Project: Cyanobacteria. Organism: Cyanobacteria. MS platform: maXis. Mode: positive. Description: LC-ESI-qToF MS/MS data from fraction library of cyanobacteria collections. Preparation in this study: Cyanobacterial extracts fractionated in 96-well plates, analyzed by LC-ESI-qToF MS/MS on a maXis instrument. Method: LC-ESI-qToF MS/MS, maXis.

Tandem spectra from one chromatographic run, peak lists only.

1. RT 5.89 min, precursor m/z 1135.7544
157.9815;8,301.1744;69,
302.1763;24,370.7756;10,
579.3587;100,580.2877;10,
580.3599;53,581.3735;10,
852.5237;9,857.5488;44,
858.5468;29,859.5563;23,
1130.7061;13,1131.7347;17

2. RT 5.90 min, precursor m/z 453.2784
146.0559;5,164.0698;5,
182.0366;6,183.0200;10,
198.0505;5,200.0461;5,
218.0572;9,314.1192;6,
370.2353;7,378.2145;5,
406.2137;5,424.2236;60,
425.2267;11,453.2727;100

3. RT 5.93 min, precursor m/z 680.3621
301.1729;34,302.1779;12,
367.1586;10,389.1692;7,
398.2624;14,399.2729;8,
425.2236;8,464.2592;7,
466.2254;10,483.2171;7,
545.4761;7,581.2803;32,
582.2867;12,680.3519;100

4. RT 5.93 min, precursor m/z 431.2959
95.0840;11,130.0627;25,
136.0744;11,148.0736;25,
149.0829;13,158.0584;24,
236.1984;28,237.1993;13,
278.2101;20,371.2683;55,
372.2744;12,399.2637;100,
400.2682;42,401.2659;11

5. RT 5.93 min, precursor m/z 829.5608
165.0259;5,181.0394;5,
301.1744;37,301.2320;5,
398.2691;5,453.2711;21,
456.3098;5,459.2636;5,
478.2356;7,573.3442;100,
574.3458;31,575.3496;12,
577.4081;5,579.3563;24

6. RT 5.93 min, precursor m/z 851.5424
301.1742;41,302.1782;13,
317.1528;14,398.2630;14,
478.2335;100,479.2363;29,
480.2299;29,481.2329;16,
551.3631;11,573.3442;28,
574.3394;13,579.3547;17,
591.4033;10,851.5331;36

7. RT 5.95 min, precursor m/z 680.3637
195.0886;14,205.1624;16,
301.1744;37,302.1810;22,
367.1622;29,400.2822;21,
466.2271;14,482.2095;20,
483.2234;17,581.2839;100,
582.2887;35,583.2833;15,
677.3798;18,678.3687;13

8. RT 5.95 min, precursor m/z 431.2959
130.0645;22,136.0718;14,
148.0737;32,158.0592;14,
236.1984;15,278.2122;15,
279.2088;10,371.2692;38,
372.2688;13,381.2578;9,
399.2621;100,400.2660;17,
403.2897;11,404.2861;9

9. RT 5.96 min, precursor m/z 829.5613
163.0399;6,301.1733;34,
313.1230;8,392.1664;6,
398.2666;13,453.2695;26,
570.3376;10,572.3284;6,
573.3424;100,574.3471;48,
575.3506;8,577.3582;6,
579.3571;17,827.4714;5

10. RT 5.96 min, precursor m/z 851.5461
301.1744;54,302.1767;9,
314.1664;10,337.2055;10,
398.2639;13,399.2718;11,
478.2335;100,479.2387;28,
480.2251;32,573.3394;58,
574.3533;17,579.3544;12,
591.3018;10,595.3316;17

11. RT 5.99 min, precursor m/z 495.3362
174.0536;39,179.1292;38,
211.1519;41,224.0783;38,
235.0639;48,237.1081;54,
242.2823;96,277.1667;38,
331.1863;38,419.2648;100,
438.2030;38,463.1472;38,
493.2542;60,493.2931;79

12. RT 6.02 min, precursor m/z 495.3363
138.9811;32,182.1143;30,
193.0859;29,195.0935;29,
242.2827;100,359.1908;27,
369.2164;30,391.4835;29,
422.1685;37,460.2858;26,
466.2393;45,480.2778;27,
485.8203;26,493.3163;56

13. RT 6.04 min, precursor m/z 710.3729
158.0810;39,198.9543;40,
279.1281;39,279.1917;100,
301.1724;77,311.1842;38,
335.1713;52,383.6855;43,
398.2612;40,453.3008;47,
495.2314;38,496.2464;53,
498.2054;47,517.2272;39

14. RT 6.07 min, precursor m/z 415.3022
130.0656;8,132.0791;9,
144.0792;5,159.0904;29,
160.0727;20,177.1007;20,
301.1759;6,365.2567;42,
366.2575;15,383.2682;100,
384.2711;26,385.2719;5,
397.2854;52,398.2863;17

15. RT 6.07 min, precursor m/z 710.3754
126.0936;52,152.1055;56,
225.1944;59,226.9480;50,
229.0970;48,261.1230;53,
274.2159;58,301.1723;93,
313.1861;54,399.2662;71,
454.2967;98,498.2079;78,
579.3519;67,590.3016;100

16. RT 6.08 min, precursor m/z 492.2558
175.0768;56,215.1798;58,
219.1195;62,233.0848;55,
235.1292;96,318.2469;56,
361.2180;60,363.6734;59,
413.3668;59,421.2234;56,
423.0418;81,451.2826;100,
480.8242;56,490.2491;56

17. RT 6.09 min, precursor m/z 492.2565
235.1278;2,247.1726;1,
291.1269;1,293.1761;2,
327.2687;2,346.1972;1,
348.2085;1,363.6660;2,
364.1559;1,435.4002;1,
452.7217;1,456.3201;1,
476.3414;1,492.2491;100

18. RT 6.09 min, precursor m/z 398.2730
118.0938;22,119.0879;25,
130.0670;30,147.0088;22,
159.0917;23,168.0524;22,
199.0731;58,278.1075;22,
299.1594;100,301.1742;39,
313.1277;26,317.1296;26,
337.2528;22,378.1629;23

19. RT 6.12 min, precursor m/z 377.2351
121.0622;21,235.1381;10,
250.1525;11,279.1544;8,
279.1909;97,280.1943;23,
301.1718;21,313.1680;10,
344.2571;100,345.2604;30,
346.2671;13,347.2731;11,
365.1709;10,375.2071;11

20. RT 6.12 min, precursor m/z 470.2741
136.0705;7,147.0403;10,
164.0686;7,165.0514;9,
183.0193;10,185.0173;9,
200.0448;9,218.0555;16,
220.0509;9,384.2520;9,
438.2391;100,439.2441;17,
440.2367;42,442.2007;7

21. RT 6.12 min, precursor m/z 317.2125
94.0133;30,109.0965;36,
149.0888;34,179.0413;36,
189.0911;29,216.0944;31,
219.1038;39,234.2072;38,
237.0577;31,295.1166;39,
305.1709;42,311.1215;40,
315.1872;100,315.2244;48

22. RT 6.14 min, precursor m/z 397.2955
113.0192;48,185.8696;51,
199.0723;50,254.1847;53,
283.1791;65,295.1914;65,
299.1578;100,317.2025;79,
318.2067;52,319.2222;47,
323.2206;54,378.1500;53,
379.2804;79,382.7816;48

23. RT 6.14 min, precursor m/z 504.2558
156.1376;40,157.0716;38,
162.0496;38,232.0498;42,
251.1050;48,279.1870;74,
294.1767;42,299.2232;52,
301.1751;56,302.1777;41,
438.1672;51,469.2836;40,
501.1890;56,502.2276;100

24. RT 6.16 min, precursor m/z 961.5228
222.1397;4,301.1820;8,
365.2646;5,392.2476;4,
488.2667;4,490.2302;4,
492.2451;100,493.2479;48,
494.2476;27,495.2400;11,
504.2415;5,515.2872;4,
704.3304;4,796.4774;4

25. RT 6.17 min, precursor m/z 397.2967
98.0270;41,113.0187;64,
145.0962;30,159.0939;59,
211.1259;34,213.2191;42,
254.1829;84,255.1117;31,
283.1845;37,295.1854;100,
299.1625;36,301.1720;54,
395.2452;31,395.3948;31

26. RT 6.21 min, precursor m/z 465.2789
98.9653;40,182.0340;40,
185.0214;45,230.1252;47,
257.1100;41,290.1829;41,
318.0974;43,339.1262;43,
367.0208;41,397.2910;100,
398.2469;45,399.2099;52,
460.7602;46,463.3113;94

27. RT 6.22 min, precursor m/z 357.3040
105.0721;9,147.1162;12,
149.1301;9,153.1454;10,
161.1389;12,167.1440;10,
175.1510;12,265.2487;21,
266.2486;10,279.1904;100,
280.1960;13,305.2122;33,
306.2110;22,357.3030;11

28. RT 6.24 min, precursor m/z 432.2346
99.8703;95,147.1147;91,
243.1240;72,279.1819;71,
282.1897;85,283.1065;72,
326.9801;91,333.8251;71,
353.1378;75,363.1414;100,
386.3106;74,398.2599;100,
406.1545;82,430.2596;100

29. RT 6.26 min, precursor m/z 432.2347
432.2271;100

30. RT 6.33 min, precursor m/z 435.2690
137.0591;3,301.1750;5,
343.1700;3,355.1656;6,
373.1664;3,396.2001;3,
418.8393;3,432.2269;100,
433.2290;72

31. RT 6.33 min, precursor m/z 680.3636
183.0986;8,268.0947;12,
340.1065;6,381.1797;7,
468.1986;100,469.2000;24,
470.2033;8,480.2463;13,
482.2104;8,535.2759;7,
563.2728;13,581.2802;21,
582.2829;7,583.2834;7

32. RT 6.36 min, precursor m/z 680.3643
268.0935;18,331.1504;5,
381.1751;13,468.1980;100,
469.2001;29,470.1993;7,
480.2433;14,481.2498;7,
535.2752;5,563.2700;27,
564.2781;9,581.2816;30,
582.2799;8,608.3288;6

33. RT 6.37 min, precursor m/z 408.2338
125.0565;15,155.0222;28,
155.1075;18,172.0477;41,
198.0294;15,282.1598;19,
318.2291;16,319.2845;14,
322.2825;15,337.2890;16,
351.1920;18,378.2181;100,
379.2166;25,405.2968;18

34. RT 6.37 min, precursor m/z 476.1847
136.1171;57,171.1200;63,
213.0421;57,269.1636;79,
273.1095;60,295.1751;69,
311.0902;59,332.1437;75,
333.1783;81,348.6559;100,
384.1428;82,407.1783;57,
440.3059;60,456.2388;66

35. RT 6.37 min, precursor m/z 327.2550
198.1275;70,215.1097;87,
226.0134;100,236.8987;72,
239.1187;79,249.1065;98,
281.1410;87,289.1737;79,
294.2935;85,295.1614;74,
295.2879;81,295.3290;77,
313.0944;70,325.2766;87

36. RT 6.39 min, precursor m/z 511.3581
151.1103;52,260.1651;56,
371.1735;53,375.7546;55,
396.6756;76,422.7629;80,
433.1719;52,437.2744;51,
447.2362;56,450.1712;53,
458.7458;65,469.3102;100,
486.2156;64,508.2613;65

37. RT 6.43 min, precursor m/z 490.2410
171.0863;64,225.0243;62,
252.1667;62,279.1856;70,
292.2625;100,324.2930;74,
330.4087;75,343.1301;74,
352.2871;63,356.1594;64,
376.8519;62,401.1716;63,
412.8654;78,424.8986;89

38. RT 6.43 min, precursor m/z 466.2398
121.0640;22,149.0529;19,
159.0415;11,177.0513;27,
178.0596;21,213.0280;38,
214.0311;29,215.0252;18,
230.0545;29,434.2101;30,
435.2122;18,436.2219;100,
437.2292;47,438.2201;22

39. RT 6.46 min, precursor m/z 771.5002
158.9609;87,183.0234;73,
278.2182;62,294.9389;63,
318.2113;63,432.2197;62,
435.2457;72,490.2306;100,
492.9803;65,508.2458;68,
561.2806;65,696.2331;73,
720.8096;63,739.4174;68

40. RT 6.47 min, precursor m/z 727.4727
211.0941;81,248.0679;74,
251.1149;93,388.2965;79,
390.2679;77,410.8652;77,
487.2256;88,496.1995;84,
509.2245;86,617.7529;100,
619.3865;75,641.3520;74,
701.3314;88,725.4071;100

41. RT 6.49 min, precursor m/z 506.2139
104.9251;70,177.1339;77,
230.1218;67,253.2322;67,
258.1110;75,279.2147;81,
316.1086;68,349.1873;71,
385.3092;61,435.2845;64,
437.2239;62,463.0825;68,
490.2479;64,504.2436;100

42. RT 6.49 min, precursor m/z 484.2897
164.0683;27,177.0538;22,
183.0232;26,213.0313;46,
218.0548;19,220.0571;16,
436.2224;58,437.2312;31,
452.2527;100,453.2554;29,
454.2511;21,455.2538;18,
456.2633;17,468.2511;17

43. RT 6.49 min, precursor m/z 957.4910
490.2307;100,491.2309;34,
492.2279;45,493.2308;14

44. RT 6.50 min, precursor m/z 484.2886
147.0451;8,164.0689;11,
183.0188;13,200.0446;10,
201.0314;9,213.0332;9,
218.0569;25,219.0577;14,
436.2265;22,452.2545;100,
453.2595;37,454.2506;36,
468.2483;13,482.0648;9

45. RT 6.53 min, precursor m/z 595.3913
137.0597;71,217.1206;72,
240.9173;72,287.1339;88,
303.1490;69,305.2422;66,
337.1914;80,384.8466;78,
468.1444;72,501.3657;71,
509.2822;100,515.1908;77,
537.1133;80,593.3504;89

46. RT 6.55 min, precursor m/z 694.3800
197.1153;1,268.0925;1,
381.1787;1,480.2457;1,
481.2526;1,482.2165;14,
483.2178;3,484.2216;1,
577.2878;3,578.2883;1,
595.2984;4,596.3043;2,
622.3465;1,694.3697;100

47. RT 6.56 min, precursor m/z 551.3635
201.0919;7,213.0630;6,
253.0910;7,298.1104;6,
303.1523;6,342.1949;8,
366.1724;6,451.1865;6,
458.2320;6,465.2508;7,
506.1768;6,512.2582;8,
536.4213;8,551.3559;100

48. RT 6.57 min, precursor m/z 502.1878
107.0814;10,120.0553;14,
147.1176;12,184.0272;12,
200.0433;13,246.9608;48,
247.9619;18,303.1488;9,
355.6701;16,356.1752;15,
470.1565;100,471.1609;37,
500.3249;10,502.1836;27

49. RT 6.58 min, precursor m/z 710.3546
109.1029;57,111.1100;52,
197.1203;60,209.0746;43,
315.1987;44,321.1296;45,
355.6674;43,377.1880;78,
496.2180;68,499.1893;100,
501.1995;46,613.2748;44,
638.3239;60,655.3372;44

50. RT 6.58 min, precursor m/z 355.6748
140.0723;77,169.0202;66,
174.0408;72,258.1213;66,
284.0588;90,297.0940;100,
305.2241;62,315.0963;65,
332.3060;100,335.0904;69,
337.1320;68,341.1714;86,
352.1253;66,354.1339;68

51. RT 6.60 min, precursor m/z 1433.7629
694.3654;100,695.3685;35,
696.3715;12,716.3460;12,
717.3485;6,762.3526;34,
763.3537;20,764.3560;3

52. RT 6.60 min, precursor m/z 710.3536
97.0989;88,188.1176;57,
191.1023;65,258.1172;52,
347.1779;46,355.6658;49,
496.2068;77,498.1853;100,
568.2849;46,596.2837;48,
611.2664;65,638.3077;73,
639.3160;66,708.8483;46

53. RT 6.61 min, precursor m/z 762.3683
321.1173;3,482.2088;7,
595.2971;7,694.3651;100,
695.3683;46,696.3757;12,
697.3669;4,716.3414;13,
717.3435;5

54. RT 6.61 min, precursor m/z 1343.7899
228.0995;38,229.1041;6,
442.2211;5,445.2888;27,
446.2920;5,555.3040;22,
556.3089;7,573.3140;29,
574.3157;14,644.3907;4,
672.3830;100,673.3867;42,
674.3857;13,694.3599;5

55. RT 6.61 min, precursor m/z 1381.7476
694.3679;4,710.3394;100,
711.3408;40,712.3390;16,
713.3410;6

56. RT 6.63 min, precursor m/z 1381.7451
694.3705;7,695.3632;5,
710.3389;100,711.3423;48,
712.3440;18,713.3416;10

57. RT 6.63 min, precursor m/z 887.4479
178.0285;89,603.3592;100,
604.3524;52,616.3279;42,
647.3478;83,648.3341;48,
676.3375;38,694.3633;73,
695.3582;50,707.3675;77,
708.3730;55,767.3901;86,
768.3813;60,769.3904;39

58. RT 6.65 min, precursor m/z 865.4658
159.1205;27,161.1288;23,
178.0288;53,241.1957;22,
451.1865;24,492.2930;34,
599.3203;23,653.3563;64,
654.3630;34,685.3861;67,
686.3943;41,713.3804;22,
745.4062;100,746.4096;47

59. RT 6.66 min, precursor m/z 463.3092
111.0449;4,154.9886;4,
171.0810;5,186.0927;6,
207.0451;4,217.1111;4,
243.2795;4,244.1277;4,
338.1743;4,355.6738;4,
360.6886;4,363.6772;5,
376.2800;4,463.3030;100

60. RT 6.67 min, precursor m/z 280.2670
133.0992;5,137.1340;6,
149.0223;27,150.0263;6,
165.1254;5,167.0331;9,
207.1726;10,221.0709;5,
235.1804;7,246.0693;6,
247.0882;6,252.2427;5,
273.1329;5,280.2629;100

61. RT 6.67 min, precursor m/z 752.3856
287.1008;26,315.1014;65,
333.1097;51,439.1879;29,
514.2225;57,538.2517;26,
540.2206;100,568.2333;35,
569.2271;38,652.3385;40,
653.2978;87,654.3118;28,
692.3495;27,694.3784;67

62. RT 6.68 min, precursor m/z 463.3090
141.0822;4,161.0635;3,
167.1290;4,215.0884;3,
217.0644;4,269.1084;4,
337.1623;7,355.6650;5,
368.3002;4,391.2209;4,
426.3730;3,430.1996;5,
434.2133;4,463.3034;100

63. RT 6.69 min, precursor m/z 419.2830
127.0378;91,147.0716;89,
149.0211;83,155.0681;81,
206.0670;100,229.1907;85,
232.0197;89,243.1401;81,
276.1378;81,282.1735;83,
363.6586;93,364.1516;94,
364.6563;93,388.0895;93

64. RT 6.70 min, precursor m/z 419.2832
134.8824;58,148.0823;56,
161.0358;59,167.0904;61,
171.0552;100,210.7766;55,
245.0370;56,285.2243;59,
293.1567;86,332.2131;63,
341.3041;69,355.6591;76,
384.3697;68,415.1660;69

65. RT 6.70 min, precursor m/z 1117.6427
694.3680;100,695.3716;46,
696.3746;12

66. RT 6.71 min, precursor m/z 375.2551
126.1296;3,285.0854;4,
297.0906;5,303.1623;3,
315.1020;4,341.6726;3,
355.6695;100,356.1696;51,
356.6735;13,357.1625;4,
357.6657;5

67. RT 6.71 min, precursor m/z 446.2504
123.1233;3,131.0474;3,
135.0790;3,223.1652;3,
229.1967;3,282.1234;3,
318.1727;3,378.9570;3,
394.2557;5,396.2417;3,
408.9199;3,411.2617;3,
427.2777;3,446.2439;100

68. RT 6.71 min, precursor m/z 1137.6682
330.1087;3,395.1281;4,
423.1979;4,463.3058;11,
464.1471;4,465.2970;3,
538.8435;4,652.5536;4,
694.3673;100,695.3695;30,
696.3779;13,697.3755;4,
710.3347;5,711.3439;5

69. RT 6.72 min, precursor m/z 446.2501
135.0767;1,195.9151;1,
287.1705;1,355.6629;1,
359.1823;1,361.1617;1,
396.2449;2,403.3604;1,
413.2321;1,416.2292;1,
428.2740;1,443.7380;1,
444.2620;1,446.2435;100

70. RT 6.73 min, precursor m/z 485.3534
147.0425;8,164.0690;13,
200.0461;17,201.0343;8,
202.0422;8,218.0570;35,
220.0532;14,355.6676;16,
434.2511;10,452.2547;100,
453.2605;37,454.2551;52,
455.2610;13,456.2608;10

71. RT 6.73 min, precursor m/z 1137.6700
118.0679;7,335.2529;6,
448.2458;8,463.3029;13,
464.3032;14,496.2084;6,
498.2278;7,510.1874;6,
515.2215;6,694.3683;100,
695.3759;57,710.3411;9,
711.3439;17,713.4399;6

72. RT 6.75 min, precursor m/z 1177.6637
694.3663;100,695.3702;39,
696.3726;11

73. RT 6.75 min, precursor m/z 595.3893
149.0210;21,207.1684;21,
220.0509;21,246.1098;22,
258.1118;21,291.2049;29,
355.6676;100,356.1757;32,
458.8490;29,462.9469;25,
508.2512;22,509.2555;22,
588.7809;22,592.3796;22

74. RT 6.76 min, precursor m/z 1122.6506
694.3671;100,695.3697;65,
696.3744;26,697.3754;5

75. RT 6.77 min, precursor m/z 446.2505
127.0341;96,162.0956;53,
191.1083;100,266.0606;61,
281.2311;58,310.2798;58,
330.0757;68,357.9418;72,
371.2966;55,386.3187;77,
392.8401;69,429.2995;62,
435.4662;70,443.3307;65

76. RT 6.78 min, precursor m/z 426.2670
104.0282;7,105.0742;8,
168.0550;31,169.0405;49,
170.0492;14,171.0389;24,
186.0649;16,207.1702;7,
392.2343;100,393.2339;41,
394.2308;33,395.2397;8,
424.2593;8,426.2679;15

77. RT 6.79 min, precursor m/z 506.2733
95.0448;40,193.0805;45,
288.2367;50,348.1955;44,
355.6752;45,355.8734;40,
356.1675;59,356.6760;45,
402.8079;42,450.1370;42,
478.1400;52,484.7816;43,
503.7566;45,504.2556;100

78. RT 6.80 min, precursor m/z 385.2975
113.0399;43,143.0773;43,
189.1568;51,202.1255;54,
205.0678;42,235.0578;42,
243.1643;49,273.1750;49,
317.2354;53,339.1519;47,
346.1594;45,348.1880;48,
355.6658;100,383.3197;42

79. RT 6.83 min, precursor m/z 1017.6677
178.1344;5,321.2542;4,
365.1247;4,447.2493;4,
555.3037;5,686.7968;5,
694.3677;100,695.3661;33,
696.3720;14,697.3810;5,
746.1064;4,809.7571;4,
946.8324;5,949.3513;6

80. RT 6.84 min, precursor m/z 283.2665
123.0105;58,124.1212;100,
127.1373;61,137.1291;55,
174.9635;72,185.1516;72,
202.0125;75,204.1455;72,
214.1154;62,228.1129;62,
253.1061;57,263.1628;61,
271.1231;67,274.1598;71

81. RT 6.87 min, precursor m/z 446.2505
121.1019;75,155.1076;86,
157.0970;75,170.8858;79,
187.1041;100,288.1999;79,
333.2293;93,343.2553;75,
355.6673;96,380.2052;86,
381.1800;77,429.2985;98,
431.3558;75,444.7275;86

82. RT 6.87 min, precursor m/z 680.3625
167.0747;14,269.0984;19,
319.1743;15,363.1663;17,
381.1784;20,468.1976;100,
469.2031;26,480.2502;19,
563.2643;14,581.2802;27,
615.7271;17,650.3987;14,
677.4006;19,678.3874;16

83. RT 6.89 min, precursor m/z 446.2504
220.9375;57,226.9480;48,
231.1320;50,271.8972;52,
283.0566;63,321.8289;50,
330.6908;54,355.6707;50,
356.6740;50,408.9073;54,
413.2616;54,428.2857;100,
430.3230;49,444.2263;55

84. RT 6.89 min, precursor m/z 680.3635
151.0762;15,183.0937;14,
265.1556;14,268.0958;17,
269.1016;17,313.1332;14,
331.1711;15,393.8389;15,
468.1979;100,469.2033;28,
563.2726;27,581.2866;34,
591.2269;16,624.4601;14

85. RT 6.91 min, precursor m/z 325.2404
80.0840;49,107.9625;47,
109.1009;57,125.1300;54,
128.1403;51,142.1672;46,
213.1323;48,217.1230;57,
249.0976;58,285.2899;53,
286.3028;48,305.2102;51,
323.2524;100,323.7244;46

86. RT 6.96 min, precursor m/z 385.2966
250.9319;61,270.3087;98,
271.3166;61,284.0919;55,
320.1917;58,328.1543;66,
335.2411;58,340.9796;61,
348.6747;58,352.2779;55,
355.6690;100,365.1509;59,
379.1924;68,383.2726;100

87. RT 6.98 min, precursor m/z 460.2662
113.1459;75,135.1158;65,
150.0941;68,265.1621;72,
302.1197;100,305.2378;80,
317.1577;67,361.2482;70,
384.8493;67,387.7402;67,
416.8665;83,425.1998;68,
429.2625;82,458.2307;73

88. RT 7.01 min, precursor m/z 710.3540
158.9684;6,226.9478;10,
264.0674;7,469.2024;7,
482.2109;10,483.2261;6,
496.2244;7,498.1880;6,
591.3036;6,596.1827;6,
609.3111;8,707.4848;12,
708.3812;100,708.5141;7

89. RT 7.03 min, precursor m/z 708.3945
226.9549;13,345.1658;16,
365.6877;13,382.1771;12,
404.7279;13,482.2136;100,
483.2166;31,494.2632;14,
496.2344;17,497.2265;23,
578.2897;13,595.2971;41,
596.3038;23,687.4044;14

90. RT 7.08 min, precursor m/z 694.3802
268.0928;8,340.1143;5,
345.1675;5,381.1752;7,
385.1606;5,480.2494;13,
481.2491;5,482.2145;100,
483.2184;33,484.2191;5,
577.2898;16,578.2924;10,
595.2984;28,596.3008;14

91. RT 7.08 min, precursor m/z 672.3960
197.1163;44,198.1177;13,
201.1096;14,215.1291;33,
228.1014;100,229.1014;27,
345.1667;36,363.1691;12,
445.2927;55,530.2833;12,
555.3070;24,556.2984;12,
573.3152;36,670.3855;10
